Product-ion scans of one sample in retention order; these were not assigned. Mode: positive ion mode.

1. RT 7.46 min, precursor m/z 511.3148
above 60% of base peak:
339.2899
5-25%:
98.9836; 155.0110; 173.0206; 340.2914
below 5%:
95.0845; 109.1015

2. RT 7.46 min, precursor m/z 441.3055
above 60% of base peak:
266.2857; 267.2893; 423.2820
25-60%:
95.0851; 109.0994; 133.0931; 147.1155; 165.0891; 189.1652; 199.1480; 205.1653; 213.1592; 223.1533; 227.1867; 228.9755; 339.2226; 355.2188; 367.2993

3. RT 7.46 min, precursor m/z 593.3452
above 60% of base peak:
301.1544
25-60%:
180.1014
5-25%:
302.1588
below 5%:
181.1034

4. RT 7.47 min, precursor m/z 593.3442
above 60% of base peak:
301.1540
25-60%:
180.1013
5-25%:
302.1579; 308.1256
below 5%:
181.1042; 466.2318

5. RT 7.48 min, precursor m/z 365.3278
above 60% of base peak:
211.1477
25-60%:
155.0856; 169.1011; 170.1074; 183.1155; 184.1215; 196.1212; 252.1860; 283.2411
5-25%:
143.0847; 145.1004; 171.1163; 182.1086; 197.1292; 210.1389; 237.1633; 297.2521; 309.2581

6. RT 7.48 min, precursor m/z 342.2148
above 60% of base peak:
135.0436
5-25%:
100.0731; 103.0539; 105.0438; 112.0747; 124.1103; 131.0450; 136.0451; 138.0919; 152.1068; 157.0634; 171.1188; 199.1108; 229.1233
below 5%:
98.0937; 243.1641

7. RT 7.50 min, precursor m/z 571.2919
above 60% of base peak:
486.1904
25-60%:
112.0737; 192.1020; 201.0548; 310.1420; 336.1603; 338.1394; 345.1102; 373.1080; 401.1014; 458.1986; 487.1944
5-25%:
135.0431; 166.0850; 225.0556; 251.0698; 255.0642; 459.1967

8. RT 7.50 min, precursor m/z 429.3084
above 60% of base peak:
411.2891
25-60%:
229.1611; 267.1743; 285.1858; 315.2311; 393.2790; 412.2910
5-25%:
107.0839; 109.1032; 149.0940; 165.1281; 171.1181; 173.0948; 181.1234; 189.1277; 249.1646; 295.2035; 394.2844

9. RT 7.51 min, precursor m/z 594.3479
above 60% of base peak:
301.1544
25-60%:
180.1013; 308.1246
5-25%:
181.1039; 302.1579; 309.1302
below 5%:
326.1354; 475.2061

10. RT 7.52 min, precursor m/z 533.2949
above 60% of base peak:
195.0023; 339.2900
25-60%:
340.2907
5-25%:
93.0717; 109.0957; 135.1128; 137.1352; 176.9912; 177.9957; 195.9995; 197.0078; 240.0867; 269.0374; 441.2349; 459.2439; 460.2654
below 5%:
136.1203; 531.4177

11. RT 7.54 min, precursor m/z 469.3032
above 60% of base peak:
155.0100
25-60%:
98.9832
5-25%:
173.0226; 327.2878
below 5%:
229.0449; 296.2959; 328.2865

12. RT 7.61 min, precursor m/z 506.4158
above 60% of base peak:
104.1060
25-60%:
132.1012
5-25%:
105.1086
below 5%:
165.0929; 503.3673

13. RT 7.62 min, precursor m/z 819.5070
above 60% of base peak:
351.2147; 491.2582; 816.4678
25-60%:
137.0585; 155.0737; 229.1482; 243.0834; 463.2254; 817.4530; 817.4860; 817.6597
5-25%:
127.0385; 247.1910

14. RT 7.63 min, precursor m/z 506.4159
above 60% of base peak:
104.1056
25-60%:
132.1008
5-25%:
105.1088

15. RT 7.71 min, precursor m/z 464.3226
above 60% of base peak:
292.2991
5-25%:
98.9852; 99.0818; 109.1025; 136.0634; 137.0919; 147.1135; 149.0968; 155.0069; 175.1110; 182.0837; 189.1249; 201.1006; 236.1343; 293.3063; 310.3108; 311.3150; 390.2782

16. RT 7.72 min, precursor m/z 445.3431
above 60% of base peak:
151.0745
25-60%:
191.1049
5-25%:
95.0835; 105.0707; 123.0812; 135.1203; 145.0993; 147.1105; 149.0980; 152.0756; 165.0926; 177.0878; 178.0966; 189.0909; 189.1613; 205.1224; 311.2525
below 5%:
197.1383

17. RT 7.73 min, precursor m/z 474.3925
above 60% of base peak:
104.1055
5-25%:
109.1032; 132.1015; 149.0956; 165.0862; 187.1473; 236.1455
below 5%:
149.0641; 217.1947; 231.0889

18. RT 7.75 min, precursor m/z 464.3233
above 60% of base peak:
292.2994
25-60%:
310.3088
5-25%:
293.3008; 390.2744
below 5%:
155.0089; 311.3137; 446.3032

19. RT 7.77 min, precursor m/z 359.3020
above 60% of base peak:
121.0998; 135.1157; 149.1314
25-60%:
95.0851; 107.0844; 109.1004; 133.1000; 163.1481
5-25%:
93.0699; 119.0828; 147.1149; 161.1313; 163.1110; 177.1617; 189.1629; 195.1357; 203.1797; 263.2020

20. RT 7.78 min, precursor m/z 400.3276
above 60% of base peak:
107.0843; 135.1158; 149.1323
25-60%:
93.0685; 95.0845; 109.0998; 121.0998; 147.1163; 161.1319; 163.1480; 177.1265; 177.1641; 187.1472; 189.1633; 195.1380; 203.1785; 323.2724; 359.2910

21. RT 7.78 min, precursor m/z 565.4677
above 60% of base peak:
359.2959
25-60%:
149.1343; 163.1497; 263.2007; 323.2734; 341.2843
5-25%:
135.1163; 161.1304; 163.1150; 177.1638; 187.1476; 189.1611; 195.1364; 203.1754; 213.1666; 221.1508; 249.1899; 360.2956

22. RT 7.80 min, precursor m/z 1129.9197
above 60% of base peak:
359.2954
5-25%:
149.1320; 163.1476; 177.1606; 195.1357; 223.1725; 249.1833; 263.2056; 277.2176; 323.2698; 341.2859; 342.2900; 360.2968
below 5%:
155.0706; 189.1661; 191.1785; 205.1962; 209.1546

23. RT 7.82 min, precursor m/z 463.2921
above 60% of base peak:
337.2723
5-25%:
95.0848; 98.9830; 107.0823; 109.0978; 127.0138; 133.1007; 147.1162; 149.0950; 150.1001; 155.0116; 175.1472; 183.0392; 263.2312; 338.2748
below 5%:
135.1148; 163.1476; 201.0559

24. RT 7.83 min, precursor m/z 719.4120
above 60% of base peak:
441.1739
25-60%:
519.2935; 717.3778
5-25%:
243.0855; 323.2730; 324.2744; 333.2403; 335.2631; 359.2955; 442.1763; 491.2604; 520.2944; 557.3452
below 5%:
165.0910; 257.1411; 279.1184; 443.1916; 467.1929

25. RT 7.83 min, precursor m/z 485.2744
above 60% of base peak:
148.9960; 337.2725
5-25%:
95.0856; 96.0888; 107.0870; 109.1015; 147.1159; 161.1320; 223.0398; 263.2370; 337.2019; 338.2771; 339.2831; 359.2604; 377.2613
below 5%:
150.0008; 163.1522; 175.1475

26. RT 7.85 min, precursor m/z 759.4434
above 60% of base peak:
337.2772; 465.2102; 535.2918
25-60%:
184.0724; 501.2191
5-25%:
127.0812; 133.1044; 134.0653; 147.1167; 175.1131; 269.1423; 317.1992; 341.1913; 412.1670; 486.1257; 486.2617; 536.2975; 743.0361

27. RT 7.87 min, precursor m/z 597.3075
above 60% of base peak:
227.0701
25-60%:
169.0643; 199.0736; 201.0545; 286.1465; 312.1601
5-25%:
112.0719; 135.0428; 175.0432; 192.0988; 197.0596; 202.0577; 221.1522; 228.0717; 260.1287; 287.1423; 313.1651; 507.3417

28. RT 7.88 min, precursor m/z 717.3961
above 60% of base peak:
491.2635
25-60%:
249.1115; 337.2750; 467.1869; 469.2056
5-25%:
118.0838; 133.0932; 251.1166; 377.2263; 381.6896; 491.1944; 492.2547; 537.3354; 553.3012

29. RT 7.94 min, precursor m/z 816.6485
above 60% of base peak:
255.2092
25-60%:
161.1358; 477.2318; 501.3628
5-25%:
114.0922; 159.1151; 239.2360; 240.2355; 246.9768; 256.2133; 273.2146; 383.2802; 401.2805; 464.0754; 533.2618; 673.5028; 798.6179; 799.6224

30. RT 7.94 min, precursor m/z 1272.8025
above 60% of base peak:
155.0697; 398.3420; 416.3602
25-60%:
143.0390; 143.0666; 145.0499; 205.1090; 255.2000; 401.2841; 816.6487
5-25%:
127.0426; 133.0894; 191.0948; 213.1135; 256.2092; 381.3212; 383.2807

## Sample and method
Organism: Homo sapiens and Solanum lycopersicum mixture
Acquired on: maXis
Study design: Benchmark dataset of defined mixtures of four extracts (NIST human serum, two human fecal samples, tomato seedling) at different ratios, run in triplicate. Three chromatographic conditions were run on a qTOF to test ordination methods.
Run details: material: mixture of human serum (NIST SRM 1950), human fecal extracts and tomato seedling extract; serum percent: 0; extract: 70/30 methanol/water, SPE Oasis HLB
Study: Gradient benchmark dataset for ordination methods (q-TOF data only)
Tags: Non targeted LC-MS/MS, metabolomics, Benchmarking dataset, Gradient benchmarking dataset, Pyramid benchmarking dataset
